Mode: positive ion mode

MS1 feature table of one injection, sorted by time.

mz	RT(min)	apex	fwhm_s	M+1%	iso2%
522.507	15.13	3.5e1	14	-	-
512.518	15.13	2.9e1	9	-	-
546.507	15.13	2.4e1	6	-	-
536.190	15.13	1.2e1	7	-	-
606.597	15.14	3.7e1	9	-	-
582.597	15.14	2.5e1	6	-	-
616.589	15.14	2.4e1	8	-	-
685.138	15.14	2.1e1	3	48	-
483.280	15.14	1.8e1	6	-	-
628.588	15.14	1.5e1	5	-	-
182.966	15.15	6.2e1	4	-	-
620.611	15.15	3.6e1	6	-	-
622.623	15.15	2.8e1	3	-	-
256.919	15.15	2.2e1	3	-	-
565.560	15.15	2.1e1	5	-	-
586.535	15.15	1.9e1	4	-	-
480.472	15.15	1.7e1	6	-	-
643.138	15.15	1.6e1	4	-	-
597.631	15.15	1.3e1	4	-	-
606.608	15.15	3.5e1	18	-	-
554.573	15.15	3.1e1	5	-	-
634.634	15.15	2.9e1	3	-	-
117.963	15.15	2.6e1	10	-	-
651.662	15.15	2.1e1	4	-	-
145.959	15.16	5.8e1	5	-	-
101.509	15.16	5.4e1	37	-	-
562.548	15.16	3.0e1	4	-	-
506.256	15.16	2.3e1	3	-	-
574.529	15.16	2.3e1	8	-	-
113.522	15.16	1.5e1	14	-	-
635.605	15.16	1.4e1	5	-	-
125.977	15.16	1.0e1	6	-	-
564.551	15.17	3.6e1	4	-	-
638.653	15.17	2.2e1	3	-	-
509.483	15.17	1.4e1	2	-	-
115.967	15.18	5.5e1	17	-	-
548.519	15.18	3.9e1	6	51	-
142.993	15.18	3.8e1	26	-	-
518.479	15.18	2.4e1	11	-	-
535.500	15.18	2.0e1	4	-	-
619.611	15.18	1.9e1	4	-	-
563.531	15.18	1.5e1	3	-	-
561.528	15.18	1.5e1	3	-	-
381.212	15.18	1.5e1	4	-	-
590.564	15.19	3.2e1	9	-	-
650.652	15.19	2.6e1	8	-	-
532.495	15.19	2.6e1	6	-	-
156.990	15.19	2.2e1	5	-	-
539.535	15.19	1.8e1	4	-	-
284.919	15.20	4.9e1	11	-	-
536.524	15.20	4.2e1	13	-	-
592.573	15.20	3.2e1	7	-	-
602.578	15.20	2.4e1	10	-	-
621.617	15.20	2.2e1	6	-	-
507.475	15.20	1.2e1	4	-	-
562.536	15.20	3.6e1	15	-	-
576.547	15.20	2.9e1	7	-	-
100.962	15.20	2.6e1	11	-	-
102.131	15.20	1.8e1	10	-	-
514.537	15.20	1.4e1	6	-	-
552.554	15.21	3.7e1	13	-	-
605.603	15.21	2.3e1	9	-	-
623.620	15.21	1.8e1	4	-	-
643.123	15.21	1.4e1	4	-	-
594.599	15.22	3.5e1	9	-	-
574.544	15.22	3.1e1	9	-	-
484.486	15.22	2.0e1	6	-	-
716.731	15.22	1.1e1	5	-	-
224.995	15.22	9.4e0	6	-	-
245.884	15.23	5.4e1	11	-	-
538.533	15.23	4.2e1	6	-	-
496.496	15.23	3.4e1	4	-	-
338.345	15.23	3.2e1	10	-	-
539.544	15.23	2.0e1	7	-	-
591.264	15.23	2.0e1	3	-	-
185.990	15.23	1.3e1	5	-	-
706.725	15.23	1.2e1	3	-	-
245.887	15.24	3.9e1	5	-	-
543.220	15.24	3.1e1	4	-	-
632.623	15.24	2.7e1	5	-	-
678.700	15.24	2.5e1	5	-	-
638.639	15.24	2.2e1	5	-	-
593.597	15.24	1.9e1	6	-	-
271.105	15.24	1.7e1	3	-	-
631.619	15.24	1.7e1	4	-	-
581.590	15.24	1.6e1	4	-	-
111.463	15.24	1.1e1	5	-	-
524.523	15.25	4.2e1	8	-	-
610.638	15.25	3.0e1	6	-	-
648.651	15.25	2.6e1	4	-	-
453.796	15.25	2.5e1	5	-	-
565.547	15.25	2.0e1	6	-	-
607.592	15.25	1.9e1	5	-	-
609.615	15.25	1.9e1	3	-	-
615.569	15.25	1.2e1	9	-	-
541.561	15.25	1.1e1	4	-	-
186.984	15.25	5.1e1	15	-	-
467.278	15.25	4.6e1	3	24	-
591.569	15.25	3.1e1	5	-	-
624.651	15.25	2.9e1	4	-	-
